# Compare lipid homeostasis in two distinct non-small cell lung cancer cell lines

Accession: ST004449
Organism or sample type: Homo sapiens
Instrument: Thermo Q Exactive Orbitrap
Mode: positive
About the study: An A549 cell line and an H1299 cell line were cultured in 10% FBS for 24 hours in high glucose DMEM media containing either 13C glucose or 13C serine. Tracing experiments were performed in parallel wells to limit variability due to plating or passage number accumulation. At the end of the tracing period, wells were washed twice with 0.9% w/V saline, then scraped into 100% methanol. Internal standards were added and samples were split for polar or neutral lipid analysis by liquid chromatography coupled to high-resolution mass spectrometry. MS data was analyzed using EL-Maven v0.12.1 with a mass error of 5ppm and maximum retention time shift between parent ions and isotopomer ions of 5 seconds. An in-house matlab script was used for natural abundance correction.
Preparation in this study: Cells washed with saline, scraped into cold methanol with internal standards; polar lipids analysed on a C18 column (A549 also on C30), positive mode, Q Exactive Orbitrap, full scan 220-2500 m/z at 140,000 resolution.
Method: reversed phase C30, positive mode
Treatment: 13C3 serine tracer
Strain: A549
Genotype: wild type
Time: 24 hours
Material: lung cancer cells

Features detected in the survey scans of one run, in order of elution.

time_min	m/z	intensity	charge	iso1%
1.87	269.172	2.3e5	-	-
1.87	732.529	2.3e5	2	116
1.87	744.661	2.1e5	-	-
1.87	332.243	1.8e5	-	-
1.87	382.280	1.7e5	-	-
1.89	486.364	7.1e5	-	-
1.89	544.406	5.2e5	1	31
1.89	733.665	4.7e5	1	27
1.89	646.476	3.8e5	1	33
1.89	448.233	2.8e5	-	-
1.89	630.462	2.8e5	-	-
1.89	762.670	2.6e5	1	54
1.89	418.223	2.6e5	-	-
1.89	272.222	2.3e5	-	-
1.89	811.704	2.3e5	-	-
1.89	710.517	2.1e5	2	83
1.89	211.169	2.1e5	-	-
1.90	442.337	7.0e5	1	23
1.90	574.317	5.3e5	1	40
1.90	340.269	4.0e5	-	-
1.90	254.211	3.6e5	-	-
1.90	225.146	2.9e5	-	-
1.90	398.290	2.5e5	-	-
1.90	425.337	2.3e5	-	-
1.90	390.285	2.1e5	-	-
1.90	579.427	2.0e5	2	99
1.90	521.384	1.9e5	2	58
1.90	388.269	1.9e5	-	-
1.90	638.365	1.9e5	-	-
1.90	270.243	1.8e5	-	-
1.90	439.353	1.8e5	-	-
1.92	506.348	3.9e5	1	39
1.92	392.264	3.3e5	-	-
1.92	330.264	2.2e5	-	-
1.92	392.300	2.1e5	-	-
1.92	762.557	1.7e5	-	-
1.92	384.275	1.7e5	-	-
1.92	323.243	1.7e5	-	-
1.93	214.180	7.2e5	1	14
1.93	398.311	5.4e5	-	-
1.93	389.178	5.2e5	1	26
1.93	500.379	5.1e5	-	-
1.93	273.253	3.7e5	-	-
1.93	456.353	3.4e5	1	30
1.93	602.449	3.4e5	1	36
1.93	453.369	3.0e5	1	40
1.93	374.290	2.5e5	-	-
1.93	372.274	2.4e5	-	-
1.93	526.317	2.4e5	1	41
1.93	300.217	2.1e5	-	-
1.93	660.491	2.1e5	-	-
1.93	352.182	2.1e5	-	-
1.93	557.180	1.9e5	-	-
1.93	269.211	1.8e5	-	-
1.95	354.285	5.5e5	-	-
1.95	412.327	3.0e5	-	-
1.95	432.251	3.0e5	-	-
1.95	259.238	2.3e5	-	-
1.95	382.316	2.2e5	-	-
1.95	659.482	2.0e5	-	-
1.95	452.358	1.9e5	-	-
1.95	368.300	1.9e5	-	-
1.95	434.348	1.9e5	-	-
1.96	319.295	3.6e5	-	-
1.96	558.421	3.1e5	-	-
1.96	317.280	2.3e5	-	-
1.96	259.124	2.2e5	-	-
1.96	514.395	2.1e5	-	-
1.97	316.248	2.0e5	-	-
2.00	332.149	5.1e5	1	18
2.00	356.279	1.8e5	-	-
2.02	517.256	1.9e5	-	-
2.03	550.269	2.0e5	-	-
2.03	704.492	1.7e5	-	-
2.04	376.306	2.6e5	-	-
2.06	283.188	3.8e5	-	-
2.06	536.254	3.7e5	1	27
2.06	341.229	2.8e5	-	-
2.07	466.259	2.7e5	-	-
2.07	358.295	2.5e5	-	-
2.08	616.465	1.7e5	-	-
2.10	360.310	1.9e5	-	-
2.11	708.488	2.0e5	-	-
2.12	791.560	1.7e5	2	85
2.13	355.245	4.9e5	1	14
2.13	407.283	4.1e5	1	16
2.13	372.136	3.6e5	1	25
2.13	327.078	2.8e5	-	-
2.16	718.508	2.1e5	-	-
2.17	242.211	7.6e5	1	16
2.17	347.327	4.1e5	-	-
2.17	664.463	3.1e5	1	61
2.17	415.303	3.0e5	-	-
2.17	382.295	2.8e5	-	-
2.17	200.165	2.2e5	-	-
2.17	298.347	2.0e5	-	-
2.18	322.237	2.6e5	-	-
2.18	449.294	2.5e5	1	27
2.19	403.232	3.4e5	1	21
2.21	390.218	2.1e5	-	-
2.21	365.136	1.9e5	-	-
2.23	374.196	8.5e5	1	25
2.23	402.227	3.4e5	-	-
2.23	343.154	5.9e5	1	22
2.23	620.437	3.3e5	1	54
2.26	227.212	2.9e5	-	-
2.26	430.286	2.1e5	-	-
2.26	385.256	3.6e5	1	18
2.26	399.271	3.2e5	1	18
2.26	576.411	3.1e5	1	46
2.26	459.329	3.1e5	1	24
2.28	475.324	7.6e5	1	21
2.29	325.198	2.1e5	-	-
2.29	399.251	5.5e5	1	22
2.30	338.266	3.3e5	-	-
2.30	214.180	8.4e5	1	14
2.30	361.342	7.2e5	1	25
2.30	241.227	6.7e5	1	14
2.36	532.385	2.4e5	1	35
2.40	295.227	2.2e5	1	19
2.40	312.230	2.1e5	-	-
2.44	418.353	3.1e5	1	27
2.45	420.369	2.0e5	-	-
2.46	473.345	2.4e5	1	25
2.46	279.159	3.9e5	1	18
2.46	413.287	2.8e5	-	-
2.48	489.340	6.7e5	1	25
2.48	443.298	5.0e5	1	22
2.49	324.217	4.8e5	-	-
2.65	352.282	5.1e5	1	20
2.83	503.356	2.6e5	-	-
3.42	307.334	6.8e5	-	-
3.42	289.323	5.3e5	-	-
3.50	284.331	1.8e5	-	-
4.21	496.340	4.3e5	-	-
4.50	387.229	2.5e5	1	22
4.50	654.333	4.3e5	-	-
4.50	668.348	2.6e5	1	37
4.51	637.306	4.1e5	1	35
4.59	360.363	6.6e5	1	29
4.86	448.363	3.1e5	-	-
5.54	259.190	4.1e5	-	-
5.54	374.326	3.1e5	-	-
5.58	316.256	5.6e5	-	-
5.59	332.279	2.0e5	-	-
8.15	524.372	3.1e5	1	27
9.21	762.672	4.9e5	-	-
9.21	718.618	2.7e5	-	-
9.28	717.614	5.4e5	-	-
9.29	763.676	2.6e5	1	28
9.32	697.646	2.1e5	-	-
10.28	431.384	2.4e5	-	-
10.52	656.226	1.7e5	1	61
10.95	408.311	4.1e5	-	-
10.99	363.253	2.1e5	1	27
11.23	526.316	1.7e5	-	-
11.41	702.648	1.8e5	-	-
11.80	450.357	8.0e5	1	31
11.80	422.326	6.8e5	1	28
11.81	702.648	2.7e5	-	-
11.83	279.159	3.4e5	1	19
11.83	413.266	2.8e5	1	30
11.83	393.290	2.1e5	-	-
11.97	438.348	5.8e5	-	-
11.98	379.299	2.9e5	-	-
12.03	430.389	8.7e5	-	-
12.04	259.190	3.7e5	-	-
12.20	431.393	2.2e5	-	-
12.20	770.668	2.2e5	-	-
12.20	393.297	4.3e5	1	25
12.22	739.600	1.9e5	-	-
12.27	443.268	2.5e5	-	-
12.30	625.587	4.4e5	1	45
12.30	764.678	2.6e5	-	-
12.34	397.271	1.7e5	-	-
12.36	697.645	8.1e5	1	46
12.39	359.315	5.7e5	1	25
12.39	341.305	3.8e5	1	25
12.46	776.716	2.1e5	-	-
12.48	895.647	5.4e5	1	63
12.49	759.671	5.9e5	-	-
12.50	789.719	4.5e5	-	-
12.50	750.689	2.3e5	-	-
12.51	518.375	2.3e5	-	-
12.51	775.710	7.0e5	-	-
12.51	813.710	3.6e5	-	-
12.51	734.667	6.4e5	-	-
12.51	532.436	3.7e5	-	-
12.56	790.724	2.1e5	-	-
12.57	684.612	7.2e5	-	-
12.58	663.639	2.9e5	-	-
12.62	667.605	1.9e5	-	-
12.62	739.571	1.7e5	1	45
12.63	384.325	3.4e5	-	-
12.63	560.467	7.3e5	1	40
12.63	875.678	2.7e5	-	-
12.63	533.439	1.8e5	-	-
12.66	546.451	1.7e5	-	-
12.67	727.711	5.2e5	1	27
12.67	489.313	3.4e5	-	-
12.67	664.643	1.9e5	-	-
12.67	635.489	1.7e5	2	77
12.69	754.739	3.3e5	-	-
12.70	437.342	3.6e5	-	-
12.74	792.738	7.3e5	-	-
12.74	645.630	2.5e5	-	-
12.76	338.341	6.0e5	-	-
12.77	793.740	2.1e5	-	-
12.79	388.378	3.0e5	-	-
12.79	401.341	2.0e5	1	28
12.81	535.374	3.7e5	-	-
12.84	504.360	2.7e5	-	-
12.95	702.214	2.3e5	1	64
12.97	730.245	3.7e5	1	64
13.00	702.650	4.7e5	-	-
13.02	436.342	6.2e5	-	-
13.04	416.373	6.7e5	-	-
13.05	574.316	3.3e5	-	-
13.21	625.587	8.2e5	1	46
13.26	732.689	2.3e5	-	-
13.28	687.603	1.9e5	-	-
13.30	417.376	2.2e5	-	-
13.41	368.425	3.1e5	-	-
13.45	722.552	1.7e5	-	-
13.49	789.719	8.6e5	-	-
13.54	790.724	4.2e5	-	-
13.55	740.576	3.1e5	-	-
13.57	385.329	2.7e5	-	-
13.59	664.643	4.2e5	-	-
13.59	815.733	2.2e5	-	-
13.63	739.572	6.6e5	-	-
13.63	735.670	2.7e5	-	-
13.63	401.352	2.3e5	-	-
13.63	741.727	2.2e5	-	-
13.65	754.738	5.8e5	-	-
13.65	726.610	2.4e5	-	-
13.65	751.571	1.9e5	-	-
13.66	875.679	5.3e5	-	-
13.68	762.698	8.3e5	-	-
13.68	740.724	3.3e5	-	-
13.69	685.661	3.4e5	-	-
13.71	763.703	1.7e5	-	-
13.73	645.626	7.9e5	1	59
13.73	750.688	5.2e5	-	-
13.75	705.633	7.3e5	-	-
13.79	876.681	3.2e5	-	-
13.81	780.592	1.8e5	2	55
13.87	1081.993	1.8e5	1	72
13.89	487.434	4.3e5	-	-
13.89	503.364	2.9e5	-	-
13.89	934.638	2.4e5	1	44
13.89	962.670	1.8e5	1	94
13.93	755.742	3.8e5	1	24
13.93	608.480	3.3e5	1	42
13.95	1101.963	2.4e5	1	84
13.99	443.307	2.3e5	-	-
14.02	354.336	2.6e5	-	-
14.03	379.299	2.7e5	-	-
14.05	715.634	4.8e5	-	-
14.05	740.701	2.0e5	-	-
14.08	455.345	2.1e5	-	-
14.08	575.319	2.1e5	-	-
14.08	526.316	2.0e5	-	-
14.09	434.357	6.8e5	1	28
14.09	725.688	6.4e5	-	-
14.09	463.403	3.8e5	1	35
14.09	816.717	2.0e5	-	-
14.12	396.383	7.1e5	1	35
14.13	479.414	8.7e5	1	31
14.13	533.339	8.2e5	1	44
14.13	454.342	7.7e5	-	-
14.13	739.703	4.8e5	-	-
14.13	336.326	3.6e5	-	-
14.15	456.339	2.6e5	1	31
14.15	797.687	2.4e5	-	-
14.16	476.397	4.3e5	-	-
14.16	585.240	2.3e5	-	-
14.18	450.357	1.9e5	-	-
14.19	541.335	3.3e5	-	-
14.19	217.018	3.2e5	-	-
14.19	716.636	2.3e5	-	-
14.19	441.297	2.0e5	-	-
14.19	828.562	1.8e5	-	-
14.21	507.351	2.1e5	-	-
14.21	707.605	1.8e5	-	-
14.21	450.284	1.7e5	-	-
14.22	739.598	3.3e5	1	43
14.25	506.347	5.0e5	-	-
14.28	695.666	2.7e5	-	-
14.28	673.587	1.8e5	-	-
14.31	517.344	5.1e5	1	45
14.31	801.552	2.8e5	1	53
14.31	475.297	2.4e5	-	-
14.32	829.584	3.1e5	1	74
14.32	736.512	2.5e5	1	45
14.32	297.242	1.9e5	-	-
14.39	804.264	4.1e5	1	74
14.42	776.232	4.0e5	-	-
14.43	777.232	3.6e5	1	77
14.50	524.444	1.8e5	-	-
14.54	777.719	2.5e5	-	-
14.61	298.274	2.8e5	-	-
14.62	679.635	7.6e5	-	-
14.62	413.260	1.8e5	1	30
14.65	788.724	3.4e5	-	-
14.65	751.632	3.3e5	1	52
14.68	904.559	1.8e5	-	-
14.69	810.541	6.8e5	1	47
14.69	647.422	3.2e5	1	50
14.72	710.490	4.7e5	1	51
14.72	906.558	1.7e5	-	-
14.77	680.639	3.9e5	-	-
14.81	478.388	2.7e5	-	-
14.85	288.922	1.9e5	-	-
14.87	673.588	2.2e5	-	-
14.91	674.620	1.9e5	-	-
14.98	383.331	4.1e5	-	-
15.02	420.319	5.3e5	-	-
15.02	749.552	3.4e5	-	-
15.02	718.646	2.2e5	-	-
15.02	388.378	2.0e5	1	30
15.04	548.504	7.1e5	1	49
15.04	538.321	3.3e5	1	44
15.05	487.434	2.1e5	-	-
15.07	366.373	8.1e5	1	27
15.08	576.418	1.7e5	-	-
15.09	486.430	5.6e5	-	-
15.11	377.284	1.8e5	-	-
15.20	809.610	2.8e5	1	36
15.22	432.274	2.5e5	-	-
15.28	798.539	2.4e5	-	-
15.30	602.515	2.2e5	-	-
15.31	836.556	2.1e5	-	-
15.34	775.568	3.5e5	-	-
15.35	497.399	5.1e5	1	50
15.35	267.174	2.7e5	-	-
15.35	395.294	1.7e5	-	-
15.37	377.284	6.5e5	1	33
15.37	379.300	4.6e5	1	34
15.37	419.331	3.2e5	-	-
15.37	369.347	2.8e5	-	-
15.37	574.483	2.5e5	1	42
15.46	879.284	3.4e5	1	84
15.46	878.284	3.3e5	-	-
15.46	834.622	3.2e5	-	-
15.46	470.420	1.8e5	-	-
15.47	850.251	5.1e5	1	81
15.51	835.625	1.8e5	-	-
15.54	740.502	8.3e5	1	47
15.56	427.378	6.0e5	1	28
15.56	673.528	3.2e5	-	-
15.56	800.579	2.6e5	-	-
15.57	643.577	2.2e5	-	-
15.63	762.564	2.1e5	1	49
15.64	749.552	3.4e5	-	-
15.64	383.331	2.0e5	-	-
15.66	566.515	3.3e5	-	-
15.67	574.316	4.5e5	-	-
15.70	748.549	8.9e5	-	-
15.70	665.567	2.2e5	-	-
15.70	699.545	2.0e5	1	64
15.72	457.404	5.7e5	1	26
15.73	562.520	3.4e5	1	53
15.75	641.303	2.2e5	-	-
15.75	397.346	1.8e5	1	39
15.76	722.491	5.1e5	1	40
15.76	758.677	3.5e5	-	-
15.76	737.581	3.1e5	1	49
15.76	478.388	2.2e5	-	-
15.77	466.259	3.4e5	1	40
15.77	798.567	2.6e5	1	57
15.77	463.389	2.4e5	-	-
15.82	809.611	3.0e5	1	29
15.83	381.315	3.3e5	-	-
15.85	679.576	5.0e5	-	-
15.85	740.602	2.0e5	-	-
15.86	932.592	5.7e5	1	49
15.86	808.607	5.6e5	-	-
15.86	794.546	3.6e5	1	48
15.86	851.622	2.9e5	-	-
15.86	860.556	2.5e5	1	47
15.86	259.154	2.4e5	-	-
15.88	740.725	2.3e5	-	-
15.88	715.654	1.9e5	-	-
15.92	675.544	8.1e5	1	46
15.93	835.543	4.5e5	-	-
15.93	836.538	4.2e5	-	-
15.93	225.196	1.9e5	-	-
15.95	726.652	3.7e5	-	-
15.95	389.065	3.3e5	-	-
15.96	385.346	2.6e5	-	-
15.96	795.580	2.1e5	-	-
15.96	647.644	1.8e5	-	-
15.98	492.405	4.0e5	-	-
15.98	665.566	2.1e5	-	-
15.99	816.719	2.5e5	-	-
16.01	447.347	3.0e5	-	-
16.01	325.310	2.1e5	-	-
16.02	209.201	4.5e5	-	-
16.02	782.509	1.9e5	-	-
